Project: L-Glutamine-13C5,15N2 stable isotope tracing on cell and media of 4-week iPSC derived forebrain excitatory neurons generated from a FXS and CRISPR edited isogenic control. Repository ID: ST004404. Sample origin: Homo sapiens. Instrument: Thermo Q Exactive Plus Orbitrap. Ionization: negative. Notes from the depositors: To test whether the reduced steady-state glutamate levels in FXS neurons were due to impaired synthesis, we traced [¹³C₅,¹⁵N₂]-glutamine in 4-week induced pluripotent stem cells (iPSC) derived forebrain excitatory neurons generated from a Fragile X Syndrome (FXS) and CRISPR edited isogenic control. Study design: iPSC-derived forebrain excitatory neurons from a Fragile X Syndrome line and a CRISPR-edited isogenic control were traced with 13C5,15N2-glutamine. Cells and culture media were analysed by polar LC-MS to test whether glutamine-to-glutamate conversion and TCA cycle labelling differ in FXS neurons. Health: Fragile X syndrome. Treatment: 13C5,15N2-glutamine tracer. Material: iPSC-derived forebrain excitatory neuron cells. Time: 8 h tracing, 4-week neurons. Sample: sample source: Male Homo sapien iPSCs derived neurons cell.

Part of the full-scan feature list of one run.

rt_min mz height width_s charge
9.57 179.055 6.7e6 12 1
9.57 94.979 5.5e6 9 -
9.57 116.070 2.0e6 19 -
9.57 109.039 1.5e6 10 1
9.57 114.055 1.3e6 14 -
9.57 145.051 1.2e6 10 -
9.57 83.024 1.1e6 12 -
9.57 132.056 9.8e5 13 -
9.57 133.013 9.6e5 29 1
9.57 91.029 7.1e5 7 -
9.57 148.051 6.5e5 10 -
9.57 122.035 5.9e5 10 -
9.57 134.035 5.8e5 10 -
9.57 118.040 5.4e5 10 -
9.72 94.979 5.5e6 13 -
9.81 135.029 6.0e5 16 1
9.84 281.108 1.1e6 29 1
9.91 94.979 5.4e6 9 -
9.93 335.158 2.0e6 13 1
9.94 469.204 9.2e5 13 1
9.98 94.979 5.0e6 6 -
10.00 307.151 3.7e6 12 1
10.00 187.108 7.0e5 13 1
10.03 145.097 1.3e6 13 1
10.03 154.946 7.4e5 64 -
10.05 217.119 5.9e5 13 1
10.08 89.023 1.6e6 28 -
10.22 199.969 2.7e6 12 1
10.25 114.055 1.3e6 30 -
10.27 172.957 2.3e6 113 -
10.27 440.133 1.3e6 12 1
10.27 219.562 6.0e5 12 -
10.34 106.040 9.7e5 15 -
10.34 154.946 7.3e5 16 -
10.49 106.040 1.1e6 6 -
10.54 88.987 2.4e6 4 -
10.54 116.070 1.9e6 110 -
10.54 114.055 1.5e6 29 -
10.56 313.004 1.5e6 17 1
10.56 288.950 2.2e6 10 -
10.56 287.954 5.6e5 10 -
10.58 210.972 1.2e6 12 -
10.66 106.040 5.4e6 4 1
10.68 96.959 1.0e7 4 -
10.68 107.035 3.5e6 10 -
10.68 109.039 2.2e6 12 1
10.68 132.056 1.7e6 10 1
10.68 165.040 1.6e6 23 1
10.68 145.051 1.6e6 10 1
10.68 91.029 1.1e6 20 -
10.68 148.051 9.5e5 12 -
10.68 122.035 9.4e5 10 1
10.68 134.035 7.5e5 10 -
10.68 163.062 7.4e5 10 -
10.68 136.051 7.3e5 10 -
10.68 121.051 7.3e5 10 -
10.68 209.030 7.1e5 23 1
10.68 120.056 6.9e5 10 -
10.68 157.051 6.8e5 10 -
10.68 171.067 6.7e5 10 -
10.68 130.040 6.5e5 10 1
10.68 133.051 6.5e5 10 -
10.68 105.045 6.1e5 12 -
10.68 92.024 6.0e5 12 -
10.68 159.067 5.8e5 10 -
10.68 123.055 5.4e5 22 -
10.68 150.066 5.3e5 10 -
10.68 175.062 5.3e5 10 -
10.70 118.941 6.3e5 19 -
10.70 82.028 5.8e5 14 -
10.73 131.035 9.0e5 10 -
10.73 118.040 7.7e5 10 1
10.75 138.970 1.1e6 14 -
10.78 96.959 4.3e7 9 1
10.78 194.927 9.8e6 9 -
10.78 216.909 2.0e6 12 -
10.78 89.023 1.8e6 44 -
10.78 196.923 8.8e5 9 -
10.80 174.937 2.1e6 12 -
10.82 94.979 5.8e6 17 -
10.87 252.915 1.1e6 4 -
10.87 191.019 7.7e5 9 -
10.90 83.024 1.7e6 23 -
10.90 131.035 9.4e5 7 -
10.90 136.051 8.2e5 9 -
10.90 120.056 6.3e5 9 -
10.95 307.151 3.0e6 16 1
10.99 101.023 2.7e6 131 -
10.99 154.946 7.1e5 9 -
11.04 172.957 2.3e6 280 -
11.12 94.979 6.0e6 16 -
11.12 107.035 2.1e6 6 1
11.12 91.029 7.8e5 7 -
11.16 114.055 1.2e6 20 -
11.19 154.946 7.2e5 55 -
11.41 89.023 1.5e6 16 -
11.41 114.055 1.0e6 6 -
11.48 114.055 1.1e6 16 -
11.50 94.979 5.5e6 7 -
11.50 116.070 1.4e6 16 -
